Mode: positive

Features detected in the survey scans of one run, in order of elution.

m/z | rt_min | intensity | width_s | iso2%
618.565 | 15.26 | 1.1e2 | 21 | -
526.515 | 15.26 | 7.5e1 | 7 | -
383.205 | 15.26 | 6.2e1 | 10 | -
716.523 | 15.26 | 5.9e1 | 11 | -
659.484 | 15.26 | 4.6e1 | 5 | -
633.580 | 15.26 | 4.3e1 | 5 | -
156.988 | 15.26 | 4.3e1 | 23 | -
399.281 | 15.26 | 3.3e1 | 4 | -
502.412 | 15.26 | 7.7e1 | 12 | -
505.439 | 15.26 | 6.9e1 | 4 | -
499.384 | 15.26 | 4.7e1 | 4 | -
437.357 | 15.26 | 4.7e1 | 3 | -
391.271 | 15.26 | 4.3e1 | 8 | -
474.386 | 15.26 | 3.9e1 | 3 | -
273.163 | 15.26 | 3.8e1 | 6 | -
584.468 | 15.27 | 1.0e2 | 12 | -
505.429 | 15.27 | 7.8e1 | 9 | -
565.523 | 15.27 | 7.5e1 | 17 | -
517.431 | 15.27 | 6.0e1 | 7 | -
485.360 | 15.27 | 5.9e1 | 10 | -
380.319 | 15.27 | 5.3e1 | 6 | -
409.338 | 15.27 | 4.9e1 | 19 | -
587.507 | 15.27 | 4.3e1 | 4 | -
698.582 | 15.27 | 4.3e1 | 13 | -
433.336 | 15.27 | 4.2e1 | 5 | -
621.573 | 15.27 | 3.8e1 | 4 | -
686.490 | 15.27 | 3.5e1 | 6 | -
224.987 | 15.27 | 3.4e1 | 12 | -
678.229 | 15.27 | 3.1e1 | 7 | -
112.516 | 15.28 | 1.2e2 | 52 | -
556.447 | 15.28 | 1.1e2 | 8 | -
424.355 | 15.28 | 9.3e1 | 27 | -
456.436 | 15.28 | 8.9e1 | 19 | -
588.513 | 15.28 | 8.7e1 | 7 | -
491.416 | 15.28 | 7.0e1 | 6 | -
111.277 | 15.28 | 5.2e1 | 21 | -
597.476 | 15.28 | 4.0e1 | 4 | -
114.014 | 15.28 | 3.9e1 | 39 | -
658.488 | 15.29 | 1.0e2 | 4 | -
481.434 | 15.29 | 1.0e2 | 33 | -
115.964 | 15.29 | 7.8e1 | 33 | -
531.438 | 15.29 | 6.9e1 | 8 | -
545.464 | 15.29 | 6.5e1 | 4 | -
662.626 | 15.29 | 5.4e1 | 4 | -
461.361 | 15.29 | 3.9e1 | 5 | -
471.323 | 15.29 | 3.2e1 | 5 | -
535.482 | 15.30 | 1.2e2 | 12 | -
616.547 | 15.30 | 8.9e1 | 8 | -
554.540 | 15.30 | 8.1e1 | 5 | -
567.540 | 15.30 | 6.8e1 | 19 | -
540.411 | 15.30 | 6.6e1 | 9 | -
600.439 | 15.30 | 5.9e1 | 9 | -
672.491 | 15.30 | 5.6e1 | 6 | -
443.317 | 15.30 | 5.1e1 | 11 | -
638.618 | 15.30 | 4.5e1 | 5 | -
644.432 | 15.30 | 4.2e1 | 6 | -
407.325 | 15.30 | 3.7e1 | 5 | -
686.621 | 15.30 | 3.5e1 | 4 | -
117.960 | 15.30 | 3.3e1 | 17 | -
578.536 | 15.31 | 1.1e2 | 21 | -
493.432 | 15.31 | 9.6e1 | 12 | -
371.093 | 15.31 | 8.4e1 | 6 | -
575.504 | 15.31 | 6.6e1 | 6 | -
485.463 | 15.31 | 5.9e1 | 3 | -
433.331 | 15.31 | 3.7e1 | 3 | -
113.965 | 15.31 | 3.4e1 | 22 | -
642.542 | 15.31 | 7.3e1 | 6 | -
426.380 | 15.31 | 4.4e1 | 6 | -
457.431 | 15.31 | 3.3e1 | 4 | -
631.564 | 15.31 | 3.2e1 | 4 | -
503.412 | 15.32 | 7.0e1 | 6 | -
607.558 | 15.32 | 6.0e1 | 9 | -
617.544 | 15.32 | 5.7e1 | 6 | -
438.370 | 15.33 | 1.0e2 | 5 | -
371.087 | 15.33 | 8.7e1 | 5 | -
540.419 | 15.33 | 8.0e1 | 5 | -
499.481 | 15.33 | 6.0e1 | 6 | -
453.391 | 15.33 | 5.7e1 | 4 | -
422.347 | 15.33 | 5.6e1 | 3 | -
470.447 | 15.34 | 1.2e2 | 33 | -
558.479 | 15.34 | 1.1e2 | 6 | -
284.901 | 15.34 | 1.0e2 | 15 | -
746.523 | 15.34 | 7.4e1 | 24 | -
579.544 | 15.34 | 6.9e1 | 8 | -
595.571 | 15.34 | 5.5e1 | 4 | -
635.583 | 15.34 | 4.5e1 | 4 | -
291.244 | 15.34 | 4.3e1 | 24 | -
747.517 | 15.34 | 4.1e1 | 5 | -
372.088 | 15.34 | 3.8e1 | 6 | -
285.903 | 15.34 | 3.8e1 | 2 | -
688.628 | 15.34 | 3.7e1 | 6 | -
568.161 | 15.34 | 3.6e1 | 3 | -
605.551 | 15.35 | 6.5e1 | 5 | -
642.562 | 15.35 | 6.0e1 | 6 | -
603.525 | 15.35 | 5.0e1 | 9 | -
478.416 | 15.36 | 1.3e2 | 50 | -
526.506 | 15.36 | 1.1e2 | 4 | -
554.527 | 15.36 | 1.1e2 | 6 | -
598.492 | 15.36 | 8.1e1 | 7 | -
575.498 | 15.36 | 7.9e1 | 5 | -
